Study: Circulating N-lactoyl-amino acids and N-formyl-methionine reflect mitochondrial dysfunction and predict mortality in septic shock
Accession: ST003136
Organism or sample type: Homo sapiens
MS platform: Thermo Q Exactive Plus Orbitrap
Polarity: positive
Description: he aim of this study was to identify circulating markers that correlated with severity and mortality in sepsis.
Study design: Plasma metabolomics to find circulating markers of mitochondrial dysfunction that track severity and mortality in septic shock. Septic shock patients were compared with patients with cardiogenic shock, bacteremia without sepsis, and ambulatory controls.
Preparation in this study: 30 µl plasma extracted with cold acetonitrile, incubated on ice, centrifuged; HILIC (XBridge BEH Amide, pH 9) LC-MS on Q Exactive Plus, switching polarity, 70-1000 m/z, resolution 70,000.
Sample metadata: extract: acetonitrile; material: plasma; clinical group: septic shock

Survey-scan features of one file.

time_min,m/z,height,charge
2.06,652.411,1.9e5,1
2.06,904.591,1.8e5,-
2.06,564.359,1.7e5,-
2.06,476.306,1.6e5,-
2.06,321.227,1.3e5,-
2.06,426.306,1.0e5,-
2.06,902.816,9.5e4,1
2.06,335.222,9.4e4,-
2.06,186.126,9.1e4,-
2.06,611.284,8.2e4,-
2.06,464.182,7.9e4,-
2.06,129.052,7.1e4,-
2.06,298.097,7.0e4,-
2.06,850.783,6.7e4,-
2.06,296.135,6.0e4,-
2.06,155.104,5.8e4,-
2.06,904.829,5.7e4,-
2.06,628.537,5.5e4,-
2.06,289.248,5.4e4,-
2.06,193.122,5.3e4,-
2.06,302.244,4.9e4,-
2.06,127.050,4.6e4,-
2.08,608.385,1.8e5,1
2.08,696.437,1.5e5,1
2.08,180.102,1.0e5,-
2.08,140.068,9.9e4,-
2.08,230.186,8.9e4,-
2.08,266.173,7.8e4,-
2.08,229.143,6.9e4,-
2.08,338.254,6.2e4,-
2.08,148.039,6.0e4,-
2.08,79.021,5.7e4,-
2.08,202.144,5.5e4,-
2.08,887.564,5.1e4,-
2.10,303.170,3.0e5,1
2.10,740.464,1.2e5,1
2.10,199.108,7.1e4,-
2.10,348.722,6.8e4,-
2.10,211.133,4.3e4,-
2.12,357.236,2.7e5,-
2.12,212.118,2.3e5,-
2.12,251.175,1.4e5,-
2.12,522.223,1.1e5,-
2.12,470.332,8.0e4,-
2.12,370.736,7.4e4,-
2.12,352.166,6.6e4,-
2.12,597.234,6.3e4,-
2.12,239.048,5.8e4,-
2.12,98.060,5.8e4,-
2.12,301.155,5.0e4,-
2.12,120.044,5.0e4,-
2.12,481.349,4.8e4,-
2.14,75.055,2.6e5,-
2.14,423.776,2.0e5,-
2.14,780.455,1.9e5,1
2.14,173.129,8.4e4,-
2.14,880.589,8.2e4,1
2.14,808.486,7.4e4,-
2.14,250.093,7.0e4,-
2.14,603.534,6.6e4,-
2.14,806.470,6.5e4,-
2.14,174.112,5.7e4,-
2.14,785.492,4.6e4,-
2.14,126.066,4.5e4,-
2.14,227.139,4.2e4,-
2.14,594.485,4.1e4,-
2.16,195.113,8.9e4,-
2.16,229.155,6.5e4,-
2.16,167.081,6.4e4,-
2.16,510.392,5.9e4,-
2.18,104.071,1.3e6,1
2.18,86.060,3.0e5,-
2.18,372.202,1.1e5,-
2.18,137.063,6.9e4,-
2.18,170.081,6.2e4,-
2.18,852.561,5.7e4,-
2.18,110.060,5.1e4,-
2.18,575.503,5.0e4,-
2.18,213.123,4.3e4,-
2.20,359.221,1.2e6,-
2.20,428.069,9.3e5,1
2.20,194.104,5.8e5,-
2.20,330.264,4.1e5,1
2.20,167.074,3.5e5,-
2.20,140.093,2.9e5,-
2.20,510.355,2.6e5,1
2.20,508.376,2.3e5,-
2.20,240.159,2.2e5,-
2.20,153.059,1.8e5,-
2.20,126.895,1.5e5,-
2.20,124.897,1.5e5,-
2.20,379.750,1.4e5,2
2.20,384.079,1.3e5,-
2.20,357.737,1.1e5,-
2.20,176.058,1.0e5,-
2.20,128.071,9.8e4,-
2.20,123.047,9.6e4,-
2.20,784.490,9.5e4,-
2.20,153.057,8.4e4,-
2.20,92.037,7.6e4,-
